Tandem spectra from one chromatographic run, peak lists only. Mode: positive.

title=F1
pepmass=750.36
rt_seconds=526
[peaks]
  (713.39, 46)
  (712.38, 303)
  (712.32, 49)
  (711.38, 461)
  (710.38, 476)
  (709.38, 999)
  (693.34, 114)
  (672.29, 48)
  (657.87, 51)
  (627.98, 48)
  (469.01, 48)
  (423.14, 47)
  (362.11, 46)
  (317.08, 59)
  (315.07, 55)
  (313.08, 48)
  (227.97, 46)
  (158.96, 80)
END

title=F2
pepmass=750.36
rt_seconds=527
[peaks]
  (750.51, 135)
  (720.43, 41)
  (714.38, 48)
  (712.39, 171)
  (711.38, 536)
  (710.38, 527)
  (709.38, 999)
  (702.38, 41)
  (695.39, 42)
  (539.12, 42)
  (413.26, 41)
  (411.19, 45)
  (354.17, 42)
  (343.06, 41)
  (184.12, 55)
END

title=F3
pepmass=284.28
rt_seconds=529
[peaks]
  (284.41, 18)
  (284.33, 39)
  (284.30, 999)
  (275.13, 18)
  (259.60, 17)
  (225.23, 20)
  (223.07, 20)
  (202.90, 20)
  (198.42, 17)
  (184.34, 19)
  (170.35, 17)
  (158.16, 17)
  (147.82, 21)
  (144.59, 19)
  (128.13, 26)
  (109.11, 19)
  (86.34, 21)
  (48.73, 20)
END

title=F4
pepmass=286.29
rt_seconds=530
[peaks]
  (286.31, 999)
  (286.26, 36)
  (284.37, 35)
  (284.29, 864)
  (270.61, 36)
  (263.64, 36)
  (258.20, 39)
  (252.51, 37)
  (221.66, 39)
  (221.02, 36)
  (100.08, 35)
  (86.83, 49)
  (45.10, 38)
END

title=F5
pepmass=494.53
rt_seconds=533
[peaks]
  (494.56, 999)
  (492.44, 46)
  (437.19, 45)
  (405.31, 56)
  (391.37, 65)
  (363.94, 70)
  (362.91, 49)
  (361.27, 55)
  (357.15, 45)
  (316.67, 68)
  (289.91, 51)
  (288.92, 142)
  (270.31, 52)
  (249.11, 53)
  (234.11, 59)
  (226.96, 47)
  (220.93, 47)
  (184.89, 51)
END

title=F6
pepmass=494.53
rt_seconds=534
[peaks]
  (494.57, 999)
  (494.31, 57)
  (466.42, 54)
  (449.26, 56)
  (446.99, 71)
  (405.62, 75)
  (400.80, 54)
  (362.92, 53)
  (360.17, 47)
  (327.11, 46)
  (321.04, 54)
  (319.15, 48)
  (288.92, 96)
  (242.28, 47)
  (232.15, 50)
  (220.94, 57)
  (140.07, 46)
  (52.88, 69)
END

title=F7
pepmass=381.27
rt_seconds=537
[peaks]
  (381.30, 999)
  (373.20, 69)
  (358.87, 81)
  (357.19, 67)
  (339.92, 76)
  (323.16, 69)
  (315.21, 97)
  (313.20, 118)
  (310.18, 67)
  (301.21, 117)
  (295.48, 69)
  (295.20, 69)
  (221.19, 90)
  (195.17, 78)
  (184.21, 76)
  (175.95, 72)
  (145.94, 72)
  (98.06, 74)
END

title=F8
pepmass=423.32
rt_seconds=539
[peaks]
  (423.35, 999)
  (415.42, 46)
  (407.25, 44)
  (385.18, 75)
  (359.21, 59)
  (355.26, 62)
  (343.13, 44)
  (327.23, 52)
  (301.21, 57)
  (288.92, 153)
  (286.74, 48)
  (272.18, 45)
  (233.07, 50)
  (220.94, 82)
  (216.92, 92)
  (158.75, 45)
  (141.09, 50)
  (117.65, 43)
END

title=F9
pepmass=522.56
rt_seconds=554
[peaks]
  (522.60, 999)
  (522.28, 89)
  (520.30, 79)
  (507.49, 114)
  (498.49, 238)
  (480.30, 93)
  (480.27, 145)
  (453.16, 98)
  (447.39, 98)
  (446.11, 86)
  (384.88, 91)
  (326.96, 98)
  (326.90, 102)
  (296.12, 100)
  (270.32, 120)
  (244.98, 89)
  (234.08, 104)
  (158.96, 100)
END

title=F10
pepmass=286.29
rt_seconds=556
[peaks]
  (286.31, 999)
  (286.27, 38)
  (284.33, 35)
  (284.29, 102)
  (268.31, 34)
  (248.12, 39)
  (247.09, 34)
  (243.23, 35)
  (220.94, 32)
  (180.95, 45)
  (136.11, 37)
  (131.11, 34)
  (129.99, 43)
  (127.15, 44)
  (99.40, 36)
  (88.11, 40)
  (61.78, 35)
END

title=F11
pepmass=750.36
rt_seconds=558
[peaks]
  (750.39, 55)
  (713.38, 59)
  (712.38, 257)
  (711.38, 462)
  (710.38, 372)
  (709.38, 999)
  (694.36, 52)
END

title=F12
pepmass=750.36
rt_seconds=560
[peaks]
  (750.40, 51)
  (713.38, 55)
  (712.38, 160)
  (711.38, 383)
  (710.39, 539)
  (709.38, 999)
  (693.34, 51)
END

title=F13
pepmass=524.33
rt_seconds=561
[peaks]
  (524.36, 502)
  (522.81, 80)
  (522.60, 999)
  (522.51, 75)
  (513.86, 75)
  (498.49, 75)
  (474.66, 82)
  (424.42, 73)
  (414.93, 73)
  (388.85, 80)
  (366.29, 80)
  (306.90, 86)
  (305.93, 93)
  (288.91, 82)
  (283.29, 73)
  (272.09, 100)
  (270.32, 93)
  (169.12, 66)
END

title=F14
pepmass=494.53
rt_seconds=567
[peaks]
  (494.64, 60)
  (494.57, 999)
  (492.36, 32)
  (453.78, 34)
  (453.09, 32)
  (430.36, 39)
  (382.30, 33)
  (373.30, 33)
  (368.87, 35)
  (358.91, 40)
  (356.91, 45)
  (334.00, 37)
  (288.92, 74)
  (243.29, 33)
  (238.94, 33)
  (226.95, 112)
  (170.97, 31)
  (156.99, 38)
END

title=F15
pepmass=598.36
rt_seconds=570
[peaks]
  (598.49, 66)
  (598.40, 999)
  (596.62, 60)
  (596.42, 77)
  (595.93, 153)
  (595.42, 94)
  (595.39, 77)
  (587.41, 70)
  (570.86, 77)
  (492.53, 72)
  (438.31, 61)
  (430.91, 53)
  (403.49, 61)
  (370.35, 68)
  (235.13, 73)
  (226.95, 138)
  (158.97, 89)
  (134.09, 89)
END

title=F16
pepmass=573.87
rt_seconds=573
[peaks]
  (573.91, 999)
  (570.37, 796)
  (566.88, 703)
  (566.40, 740)
  (565.90, 852)
  (565.39, 925)
  (562.92, 999)
  (432.31, 870)
  (423.32, 888)
  (381.28, 759)
  (372.16, 796)
  (362.93, 685)
  (311.51, 796)
  (297.30, 814)
  (254.14, 685)
  (243.18, 870)
  (226.95, 685)
  (167.04, 962)
END

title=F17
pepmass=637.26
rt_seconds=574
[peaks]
  (637.30, 999)
  (620.30, 70)
  (619.29, 211)
  (587.27, 145)
  (561.27, 51)
  (560.28, 160)
  (559.27, 300)
  (549.32, 52)
  (546.25, 57)
  (545.25, 76)
  (531.24, 44)
  (513.22, 49)
  (486.24, 49)
  (473.24, 48)
  (430.91, 59)
  (422.25, 50)
  (362.93, 106)
  (226.95, 92)
END

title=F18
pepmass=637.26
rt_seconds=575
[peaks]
  (637.30, 999)
  (620.29, 329)
  (619.29, 267)
  (587.26, 177)
  (561.27, 85)
  (560.28, 107)
  (559.27, 239)
  (546.25, 88)
  (545.25, 106)
  (503.23, 111)
  (489.23, 91)
  (431.93, 86)
  (430.91, 94)
  (418.62, 98)
  (362.93, 158)
  (226.95, 270)
  (220.27, 94)
  (158.96, 135)
END

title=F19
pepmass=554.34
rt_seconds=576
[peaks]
  (554.56, 59)
  (554.49, 112)
  (554.37, 999)
  (552.38, 49)
  (550.91, 55)
  (543.88, 62)
  (543.38, 62)
  (529.46, 54)
  (528.01, 54)
  (520.35, 54)
  (404.92, 51)
  (336.27, 62)
  (310.92, 51)
  (295.12, 49)
  (272.19, 47)
  (246.90, 53)
  (158.97, 49)
  (144.07, 57)
END

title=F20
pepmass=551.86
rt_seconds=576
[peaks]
  (549.39, 892)
  (549.36, 767)
  (544.39, 999)
  (543.38, 714)
  (541.01, 714)
  (528.98, 785)
  (527.99, 767)
  (519.34, 821)
  (509.98, 714)
  (453.79, 767)
  (441.85, 892)
  (383.83, 981)
  (365.21, 785)
  (309.20, 749)
  (288.92, 732)
  (284.12, 892)
  (276.16, 785)
  (242.29, 714)
END

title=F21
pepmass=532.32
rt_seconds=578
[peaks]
  (532.51, 58)
  (532.36, 999)
  (532.02, 55)
  (530.37, 57)
  (529.92, 42)
  (529.88, 58)
  (522.87, 39)
  (521.37, 78)
  (498.28, 40)
  (415.26, 43)
  (412.92, 40)
  (318.79, 39)
  (243.15, 41)
  (226.96, 163)
  (210.11, 40)
  (144.59, 63)
  (144.08, 51)
  (131.31, 40)
END

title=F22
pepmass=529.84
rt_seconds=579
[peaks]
  (529.88, 999)
  (527.43, 596)
  (527.38, 741)
  (527.18, 758)
  (496.35, 774)
  (469.80, 870)
  (469.13, 644)
  (392.93, 612)
  (374.96, 564)
  (366.05, 709)
  (362.94, 644)
  (354.89, 725)
  (336.27, 870)
  (320.19, 758)
  (283.26, 612)
  (279.84, 758)
  (232.12, 709)
  (226.95, 774)
END

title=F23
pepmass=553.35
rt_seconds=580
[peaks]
  (553.38, 999)
  (550.43, 69)
  (529.14, 75)
  (528.50, 80)
  (518.33, 70)
  (516.27, 70)
  (510.33, 90)
  (509.99, 95)
  (404.65, 74)
  (376.34, 77)
  (372.82, 69)
  (330.23, 74)
  (287.14, 79)
  (276.66, 70)
  (243.68, 90)
  (231.06, 67)
  (226.95, 85)
  (179.07, 75)
END

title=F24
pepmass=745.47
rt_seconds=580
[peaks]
  (745.53, 104)
  (710.37, 143)
  (709.98, 43)
  (709.38, 999)
  (693.35, 91)
  (674.80, 43)
  (637.52, 44)
  (587.81, 44)
  (465.21, 48)
  (349.25, 57)
  (346.79, 42)
  (329.24, 64)
  (259.24, 66)
  (238.03, 46)
  (237.02, 51)
  (226.95, 98)
  (200.95, 44)
  (184.89, 52)
END

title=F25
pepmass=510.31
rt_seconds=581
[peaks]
  (510.59, 196)
  (510.34, 884)
  (508.58, 999)
  (500.34, 110)
  (499.87, 100)
  (489.82, 106)
  (445.09, 100)
  (427.01, 92)
  (371.76, 133)
  (312.22, 106)
  (307.15, 88)
  (281.65, 92)
  (254.15, 94)
  (237.18, 86)
  (226.96, 215)
  (181.14, 94)
  (144.08, 110)
  (117.09, 96)
END

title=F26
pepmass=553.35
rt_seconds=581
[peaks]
  (553.38, 999)
  (550.62, 200)
  (550.00, 88)
  (546.29, 69)
  (538.01, 152)
  (524.75, 120)
  (523.99, 66)
  (521.31, 86)
  (511.51, 66)
  (466.30, 63)
  (454.31, 93)
  (355.87, 71)
  (294.58, 80)
  (288.92, 69)
  (261.96, 80)
  (232.86, 86)
  (230.06, 69)
  (118.12, 66)
END

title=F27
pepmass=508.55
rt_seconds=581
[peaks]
  (508.64, 190)
  (508.58, 999)
  (485.13, 75)
  (468.18, 86)
  (466.17, 94)
  (441.29, 73)
  (402.32, 80)
  (363.80, 82)
  (362.21, 84)
  (336.38, 94)
  (336.25, 77)
  (329.24, 185)
  (323.16, 75)
  (288.00, 71)
  (270.31, 73)
  (256.31, 88)
  (242.27, 80)
  (177.13, 79)
END

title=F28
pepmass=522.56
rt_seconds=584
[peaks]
  (522.60, 999)
  (520.30, 102)
  (520.25, 102)
  (495.77, 102)
  (488.82, 76)
  (488.32, 118)
  (487.81, 80)
  (388.83, 102)
  (320.87, 82)
  (286.31, 78)
  (275.90, 98)
  (270.31, 92)
  (270.28, 157)
  (232.13, 86)
  (227.15, 78)
  (225.11, 80)
  (201.86, 86)
  (184.91, 114)
END

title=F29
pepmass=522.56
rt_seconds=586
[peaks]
  (522.60, 999)
  (522.53, 91)
  (522.49, 80)
  (520.58, 126)
  (507.54, 76)
  (488.84, 108)
  (488.33, 162)
  (408.37, 85)
  (384.85, 74)
  (371.17, 76)
  (320.87, 139)
  (284.29, 76)
  (270.32, 74)
  (263.12, 80)
  (252.87, 89)
  (251.07, 82)
  (225.11, 78)
  (193.66, 85)
END

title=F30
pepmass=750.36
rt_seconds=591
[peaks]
  (750.40, 61)
  (713.38, 62)
  (712.38, 188)
  (711.38, 468)
  (710.38, 382)
  (709.38, 999)
  (694.35, 49)
  (693.35, 52)
END

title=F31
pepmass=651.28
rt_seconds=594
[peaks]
  (651.41, 158)
  (651.32, 999)
  (649.45, 187)
  (648.45, 180)
  (647.46, 150)
  (635.31, 244)
  (633.31, 148)
  (587.25, 205)
  (560.27, 314)
  (559.27, 517)
  (515.29, 115)
  (487.24, 111)
  (477.23, 119)
  (459.23, 105)
  (430.93, 150)
  (353.20, 115)
  (307.11, 109)
  (226.95, 123)
END

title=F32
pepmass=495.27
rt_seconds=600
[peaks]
  (495.57, 111)
  (495.49, 10)
  (495.30, 999)
  (495.21, 11)
  (493.38, 13)
  (492.55, 11)
  (489.41, 9)
  (463.73, 9)
  (420.38, 9)
  (379.92, 11)
  (270.31, 12)
  (270.28, 10)
  (259.92, 9)
  (247.65, 10)
  (242.28, 15)
  (226.95, 61)
  (158.96, 18)
  (143.03, 9)
END

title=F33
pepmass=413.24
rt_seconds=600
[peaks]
  (413.27, 999)
  (411.47, 172)
  (411.36, 69)
  (411.30, 90)
  (411.15, 58)
  (410.47, 168)
  (406.40, 66)
  (336.57, 70)
  (278.89, 63)
  (267.26, 58)
  (240.26, 69)
  (219.08, 73)
  (213.02, 66)
  (209.07, 60)
  (189.02, 70)
  (151.15, 81)
  (121.04, 82)
  (109.10, 129)
END

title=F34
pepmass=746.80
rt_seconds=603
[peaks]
  (746.85, 99)
  (711.37, 141)
  (710.38, 391)
  (709.38, 999)
  (693.35, 72)
END

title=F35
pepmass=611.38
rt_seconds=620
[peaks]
  (611.42, 999)
  (611.36, 63)
  (609.68, 57)
  (609.44, 73)
  (609.30, 171)
  (608.95, 71)
  (473.96, 43)
  (473.91, 44)
  (472.90, 68)
  (430.90, 51)
  (379.91, 44)
  (362.93, 66)
  (330.25, 45)
  (301.71, 51)
  (282.32, 51)
  (268.96, 46)
  (243.17, 44)
  (226.95, 62)
END

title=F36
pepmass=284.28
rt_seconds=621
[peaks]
  (284.29, 999)
  (282.17, 20)
  (271.33, 25)
  (259.07, 24)
  (248.66, 23)
  (238.25, 25)
  (232.86, 22)
  (218.48, 26)
  (216.62, 24)
  (165.68, 22)
  (163.87, 21)
  (163.61, 30)
  (148.00, 51)
  (137.13, 20)
  (122.06, 29)
  (111.11, 23)
  (101.75, 26)
  (68.82, 26)
END

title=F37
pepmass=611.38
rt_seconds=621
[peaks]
  (611.55, 54)
  (611.42, 999)
  (609.44, 63)
  (604.26, 61)
  (592.65, 50)
  (577.28, 79)
  (576.39, 53)
  (479.16, 48)
  (446.87, 48)
  (410.87, 60)
  (362.92, 60)
  (330.23, 63)
  (268.58, 51)
  (252.14, 60)
  (226.95, 64)
  (214.66, 49)
  (173.15, 48)
  (158.97, 67)
END

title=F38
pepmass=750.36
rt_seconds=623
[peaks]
  (750.41, 46)
  (747.86, 75)
  (746.87, 48)
  (727.38, 45)
  (713.38, 44)
  (712.39, 210)
  (711.38, 663)
  (710.38, 490)
  (709.38, 999)
  (693.35, 68)
  (226.95, 45)
END

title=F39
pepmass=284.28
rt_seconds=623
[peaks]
  (284.30, 999)
  (284.16, 46)
  (268.30, 53)
  (266.29, 52)
  (263.90, 44)
  (247.18, 43)
  (231.91, 44)
  (217.11, 49)
  (216.74, 47)
  (176.38, 61)
  (161.09, 56)
  (141.52, 57)
  (132.57, 49)
  (126.12, 63)
  (98.10, 49)
  (95.09, 51)
  (72.67, 45)
  (50.79, 51)
END

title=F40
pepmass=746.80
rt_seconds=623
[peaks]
  (746.85, 154)
  (711.39, 214)
  (710.38, 291)
  (709.38, 999)
  (693.35, 61)
  (592.91, 42)
  (406.90, 41)
  (383.84, 46)
  (346.79, 46)
  (283.82, 46)
  (200.95, 52)
END

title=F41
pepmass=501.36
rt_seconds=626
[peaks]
  (501.39, 326)
  (501.34, 324)
  (499.36, 225)
  (498.62, 118)
  (456.20, 84)
  (362.93, 109)
  (320.86, 180)
  (294.93, 109)
  (278.20, 120)
  (227.96, 79)
  (226.95, 999)
  (226.88, 82)
  (217.71, 118)
  (184.89, 172)
  (179.66, 120)
  (178.10, 97)
  (158.97, 204)
  (100.07, 86)
END

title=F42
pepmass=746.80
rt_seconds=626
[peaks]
  (746.83, 86)
  (711.37, 117)
  (710.38, 324)
  (709.47, 64)
  (709.38, 999)
  (693.35, 67)
  (579.90, 42)
  (494.56, 51)
  (471.81, 46)
  (226.95, 50)
  (158.96, 61)
END

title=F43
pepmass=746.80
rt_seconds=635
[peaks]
  (746.84, 167)
  (746.54, 97)
  (744.84, 64)
  (711.37, 186)
  (710.38, 456)
  (709.38, 999)
  (693.35, 75)
  (653.30, 71)
  (546.62, 55)
  (521.24, 56)
  (503.29, 65)
  (430.91, 72)
  (330.26, 55)
  (319.23, 54)
  (275.06, 64)
  (252.87, 54)
  (226.98, 63)
  (226.95, 70)
END

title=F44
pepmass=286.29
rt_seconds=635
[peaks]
  (286.31, 999)
  (286.27, 45)
  (286.18, 75)
  (284.29, 483)
  (273.13, 71)
  (246.89, 63)
  (243.88, 61)
  (224.11, 61)
END

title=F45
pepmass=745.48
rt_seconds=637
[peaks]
  (710.38, 231)
  (709.38, 999)
  (695.42, 103)
  (693.34, 156)
  (611.42, 103)
  (589.35, 101)
  (575.13, 119)
  (566.87, 131)
  (540.88, 163)
  (540.80, 126)
  (472.89, 167)
  (362.92, 108)
  (320.87, 101)
  (320.85, 103)
  (242.93, 170)
  (226.95, 319)
  (194.14, 126)
  (133.99, 142)
END

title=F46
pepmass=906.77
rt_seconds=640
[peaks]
  (904.75, 91)
  (770.86, 238)
  (758.29, 114)
  (702.86, 208)
  (634.87, 151)
  (573.11, 95)
  (528.88, 87)
  (498.90, 134)
  (488.87, 91)
  (430.91, 193)
  (362.92, 225)
  (294.94, 225)
  (282.21, 91)
  (260.89, 87)
  (227.96, 153)
  (226.95, 999)
  (216.94, 100)
  (158.97, 112)
END

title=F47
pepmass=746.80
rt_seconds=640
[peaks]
  (746.84, 151)
  (711.37, 104)
  (710.38, 159)
  (709.38, 999)
  (702.87, 44)
  (693.34, 50)
  (615.38, 127)
  (540.89, 53)
  (447.38, 47)
  (434.89, 46)
  (430.92, 60)
  (420.89, 50)
  (388.86, 51)
  (367.09, 44)
  (362.93, 69)
  (336.84, 44)
  (200.95, 68)
  (200.86, 62)
END

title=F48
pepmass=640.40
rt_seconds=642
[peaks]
  (640.44, 999)
  (640.17, 25)
  (638.44, 24)
  (637.96, 26)
  (637.44, 34)
  (632.46, 34)
  (629.71, 38)
  (619.40, 27)
  (596.89, 24)
  (486.85, 23)
  (371.83, 27)
  (309.76, 23)
  (284.81, 38)
  (283.26, 30)
  (272.20, 25)
  (226.95, 67)
  (216.17, 24)
  (185.13, 26)
END

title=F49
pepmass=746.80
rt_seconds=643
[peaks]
  (746.84, 235)
  (744.84, 71)
  (711.38, 145)
  (710.38, 316)
  (709.48, 154)
  (709.38, 999)
  (700.87, 63)
  (693.35, 65)
  (660.83, 60)
  (615.38, 178)
  (540.82, 71)
  (389.87, 60)
  (362.94, 67)
  (320.86, 68)
  (242.92, 82)
  (226.95, 207)
  (213.08, 88)
  (158.97, 63)
END

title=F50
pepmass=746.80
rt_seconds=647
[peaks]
  (746.84, 223)
  (744.82, 68)
  (711.38, 211)
  (710.39, 282)
  (709.95, 74)
  (709.38, 999)
  (677.01, 70)
  (630.55, 68)
  (614.39, 79)
  (543.26, 82)
  (502.38, 64)
  (442.87, 71)
  (421.90, 70)
  (268.85, 64)
  (252.88, 62)
  (226.95, 85)
  (200.95, 61)
  (121.00, 61)
END

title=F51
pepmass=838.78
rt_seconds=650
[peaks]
  (817.15, 95)
  (703.86, 97)
  (702.86, 341)
  (651.86, 89)
  (634.87, 137)
  (566.90, 232)
  (541.93, 86)
  (460.35, 97)
  (432.92, 99)
  (430.92, 192)
  (384.86, 97)
  (362.93, 312)
  (294.94, 137)
  (243.93, 89)
  (228.96, 88)
  (226.95, 999)
  (158.97, 329)
  (147.77, 95)
END

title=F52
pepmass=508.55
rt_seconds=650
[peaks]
  (508.65, 84)
  (508.58, 999)
  (474.29, 70)
  (472.26, 78)
  (463.22, 84)
  (442.32, 73)
  (441.30, 70)
  (439.15, 98)
  (415.77, 69)
  (372.17, 92)
  (371.17, 174)
  (352.89, 84)
  (333.32, 78)
  (314.95, 69)
  (306.90, 97)
  (285.34, 80)
  (252.87, 67)
  (188.91, 83)
END

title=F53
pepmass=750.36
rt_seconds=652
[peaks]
  (750.50, 145)
  (747.85, 195)
  (747.52, 82)
  (746.85, 85)
  (713.38, 72)
  (712.38, 236)
  (711.38, 647)
  (710.48, 82)
  (710.38, 535)
  (709.46, 98)
  (709.38, 999)
  (694.32, 82)
  (693.35, 132)
  (664.41, 78)
  (566.90, 109)
  (537.24, 82)
  (430.92, 108)
  (226.95, 143)
END

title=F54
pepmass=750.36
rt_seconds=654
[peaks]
  (750.44, 78)
  (747.85, 159)
  (746.84, 172)
  (731.54, 72)
  (713.39, 61)
  (712.37, 242)
  (711.38, 390)
  (710.38, 358)
  (709.51, 54)
  (709.38, 999)
  (695.35, 73)
  (518.85, 59)
  (457.30, 53)
  (270.97, 53)
  (226.95, 146)
  (216.92, 57)
  (211.05, 59)
  (145.07, 57)
END

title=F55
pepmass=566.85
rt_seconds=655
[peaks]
  (566.58, 249)
  (564.61, 100)
  (521.59, 83)
  (498.89, 79)
  (431.92, 140)
  (430.91, 627)
  (366.99, 82)
  (363.93, 100)
  (362.93, 849)
  (353.81, 77)
  (294.94, 261)
  (289.08, 82)
  (252.87, 83)
  (226.95, 999)
  (166.22, 79)
  (158.96, 388)
  (140.54, 82)
  (118.79, 107)
END

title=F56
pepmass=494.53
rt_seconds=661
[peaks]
  (494.66, 24)
  (494.57, 999)
  (494.42, 17)
  (460.28, 18)
  (455.31, 21)
  (425.13, 15)
  (371.17, 16)
  (362.92, 16)
  (320.87, 15)
  (308.43, 18)
  (282.30, 18)
  (271.32, 15)
  (270.31, 18)
  (226.95, 131)
  (226.73, 15)
  (225.15, 15)
  (175.32, 17)
  (158.96, 21)
END

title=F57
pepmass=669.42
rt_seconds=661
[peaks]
  (669.65, 83)
  (669.46, 999)
  (669.02, 48)
  (667.64, 66)
  (666.73, 52)
  (665.95, 57)
  (616.67, 46)
  (537.90, 49)
  (449.30, 50)
  (430.92, 111)
  (389.19, 46)
  (375.20, 46)
  (362.93, 69)
  (291.19, 54)
  (227.95, 96)
  (226.95, 278)
  (141.56, 46)
  (116.90, 51)
END

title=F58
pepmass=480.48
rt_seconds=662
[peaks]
  (480.51, 999)
  (477.48, 39)
  (470.51, 47)
  (465.51, 45)
  (441.29, 43)
  (385.23, 39)
  (359.73, 43)
  (312.33, 43)
  (298.30, 39)
  (284.30, 56)
  (269.30, 41)
  (257.27, 69)
  (257.07, 40)
  (256.26, 119)
  (254.89, 45)
  (230.93, 44)
  (228.23, 128)
  (206.89, 41)
END

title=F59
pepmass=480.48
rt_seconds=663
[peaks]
  (480.51, 999)
  (478.50, 40)
  (457.91, 41)
  (450.24, 46)
  (411.13, 38)
  (399.35, 41)
  (311.32, 38)
  (298.30, 44)
  (284.30, 38)
  (270.33, 54)
  (257.29, 48)
  (256.26, 92)
  (254.28, 41)
  (243.94, 44)
  (228.23, 42)
  (213.17, 41)
  (184.21, 40)
  (158.16, 47)
END

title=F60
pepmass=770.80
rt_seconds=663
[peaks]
  (744.01, 103)
  (637.83, 99)
  (634.87, 235)
  (568.88, 97)
  (566.96, 111)
  (566.89, 291)
  (499.90, 111)
  (498.90, 241)
  (481.52, 130)
  (430.91, 354)
  (362.93, 383)
  (308.86, 101)
  (233.98, 99)
  (226.95, 999)
  (158.97, 204)
  (106.95, 103)
  (91.94, 93)
  (50.39, 103)
END

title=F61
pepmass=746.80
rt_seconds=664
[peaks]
  (746.84, 259)
  (744.83, 124)
  (743.44, 83)
  (711.37, 326)
  (710.38, 218)
  (709.38, 999)
  (642.81, 90)
  (607.68, 81)
  (472.90, 124)
  (459.89, 81)
  (456.84, 81)
  (447.90, 108)
  (409.27, 103)
  (362.92, 140)
  (308.35, 86)
  (268.96, 86)
  (243.49, 110)
  (184.90, 79)
END

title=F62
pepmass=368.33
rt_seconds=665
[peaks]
  (368.42, 68)
  (368.35, 999)
  (366.27, 36)
  (366.15, 43)
  (327.35, 90)
  (326.34, 437)
  (312.33, 64)
  (309.33, 36)
  (308.33, 165)
  (282.32, 716)
  (274.41, 37)
  (259.79, 41)
  (235.13, 46)
  (214.70, 38)
  (184.89, 49)
  (162.85, 38)
  (162.00, 35)
  (153.13, 42)
END

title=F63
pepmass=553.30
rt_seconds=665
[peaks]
  (553.38, 55)
  (551.62, 67)
  (551.35, 41)
  (550.62, 49)
  (499.28, 143)
  (498.28, 416)
  (497.28, 999)
  (442.22, 41)
  (441.22, 100)
END

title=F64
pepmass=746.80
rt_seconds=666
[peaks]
  (746.84, 455)
  (746.60, 122)
  (744.83, 177)
  (742.78, 118)
  (711.38, 135)
  (710.38, 398)
  (709.38, 999)
  (693.34, 110)
  (680.44, 107)
  (540.93, 114)
  (457.84, 97)
  (430.99, 108)
  (278.21, 93)
  (270.98, 107)
  (252.88, 107)
  (226.95, 207)
  (158.97, 122)
  (135.00, 97)
END

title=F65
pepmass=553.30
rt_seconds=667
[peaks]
  (553.39, 140)
  (551.63, 135)
  (551.34, 142)
  (550.88, 78)
  (550.63, 300)
  (537.01, 64)
  (518.84, 77)
  (499.29, 91)
  (498.28, 289)
  (497.28, 999)
  (442.22, 110)
  (441.21, 144)
  (441.11, 61)
  (315.18, 61)
  (311.30, 70)
  (282.28, 67)
  (263.12, 65)
  (251.04, 75)
END

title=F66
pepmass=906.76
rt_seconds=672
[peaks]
  (839.85, 78)
  (770.85, 168)
  (760.49, 73)
  (702.87, 172)
  (634.88, 176)
  (633.28, 78)
  (566.89, 102)
  (430.91, 171)
  (362.92, 108)
  (312.30, 73)
  (294.94, 79)
  (227.96, 105)
  (226.99, 120)
  (226.95, 999)
  (158.97, 77)
  (156.12, 67)
  (153.05, 67)
  (134.96, 74)
END

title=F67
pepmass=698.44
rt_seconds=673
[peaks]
  (698.48, 254)
  (669.45, 149)
  (664.43, 109)
  (628.78, 95)
  (566.89, 227)
  (430.91, 578)
  (362.93, 256)
  (346.78, 105)
  (227.95, 95)
  (226.95, 999)
  (218.92, 99)
  (211.20, 91)
  (209.12, 91)
  (191.15, 122)
  (158.97, 308)
  (119.14, 107)
  (75.70, 101)
  (60.84, 101)
END

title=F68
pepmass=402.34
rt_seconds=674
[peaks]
  (402.37, 999)
  (400.30, 51)
  (400.21, 49)
  (399.31, 66)
  (360.94, 48)
  (355.03, 50)
  (296.97, 49)
  (283.28, 51)
  (200.96, 54)
  (195.11, 49)
  (172.14, 50)
  (163.14, 53)
  (151.09, 83)
  (150.09, 248)
  (132.08, 55)
  (130.01, 54)
  (122.10, 56)
  (45.33, 54)
END

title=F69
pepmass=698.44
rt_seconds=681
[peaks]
  (698.49, 999)
  (696.54, 45)
  (665.94, 52)
  (634.88, 57)
  (621.42, 45)
  (566.89, 171)
  (498.90, 105)
  (497.98, 44)
  (496.92, 47)
  (478.30, 53)
  (430.91, 161)
  (362.93, 149)
  (298.93, 56)
  (272.20, 52)
  (227.96, 45)
  (226.95, 266)
  (119.09, 47)
  (105.94, 52)
END

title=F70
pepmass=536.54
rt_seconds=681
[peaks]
  (536.58, 999)
  (534.61, 62)
  (534.38, 66)
  (534.31, 65)
  (521.54, 63)
  (495.31, 66)
  (494.54, 69)
  (493.55, 63)
  (436.53, 66)
  (336.16, 75)
  (299.88, 57)
  (285.78, 58)
  (285.30, 105)
  (284.29, 367)
  (282.31, 103)
  (270.31, 102)
  (265.96, 53)
  (211.87, 58)
END

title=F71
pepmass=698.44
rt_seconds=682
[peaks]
  (698.61, 44)
  (698.49, 999)
  (696.63, 40)
  (694.54, 35)
  (685.21, 41)
  (669.45, 34)
  (567.90, 34)
  (566.88, 139)
  (430.91, 191)
  (362.93, 37)
  (311.29, 62)
  (311.10, 34)
  (254.14, 40)
  (232.20, 36)
  (226.95, 218)
  (159.96, 35)
  (158.96, 59)
  (103.41, 34)
END

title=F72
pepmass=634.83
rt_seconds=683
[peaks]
  (635.11, 124)
  (634.45, 127)
  (632.43, 95)
  (498.91, 160)
  (482.52, 174)
  (447.91, 86)
  (433.00, 93)
  (431.92, 105)
  (430.91, 506)
  (371.16, 90)
  (364.93, 115)
  (362.93, 999)
  (357.14, 91)
  (311.29, 86)
  (294.94, 88)
  (226.95, 964)
  (158.96, 462)
  (142.24, 86)
END

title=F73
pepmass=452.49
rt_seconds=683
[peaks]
  (452.81, 104)
  (452.52, 999)
  (452.39, 65)
  (452.21, 64)
  (450.49, 65)
  (450.38, 67)
  (449.26, 77)
  (415.31, 59)
  (410.18, 69)
  (389.17, 64)
  (385.18, 72)
  (371.16, 118)
  (261.03, 71)
  (254.29, 65)
  (216.92, 71)
  (214.26, 76)
  (188.98, 59)
  (147.12, 69)
END

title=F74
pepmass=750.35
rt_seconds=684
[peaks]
  (750.52, 114)
  (747.85, 123)
  (747.61, 92)
  (746.84, 255)
  (712.86, 94)
  (712.38, 395)
  (711.38, 824)
  (710.38, 453)
  (709.46, 97)
  (709.38, 999)
  (693.35, 99)
  (496.53, 89)
  (430.92, 134)
  (392.20, 94)
  (243.95, 106)
  (226.95, 128)
  (158.97, 131)
  (85.79, 94)
END

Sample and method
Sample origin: Cyanobacteria
Mass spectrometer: maXis
Preparation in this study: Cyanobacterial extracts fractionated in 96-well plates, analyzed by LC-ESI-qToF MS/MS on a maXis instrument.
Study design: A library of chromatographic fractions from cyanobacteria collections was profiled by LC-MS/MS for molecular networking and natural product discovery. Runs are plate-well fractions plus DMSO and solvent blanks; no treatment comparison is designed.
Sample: method: LC-ESI-qToF MS/MS, maXis
Study: Cyanobacteria
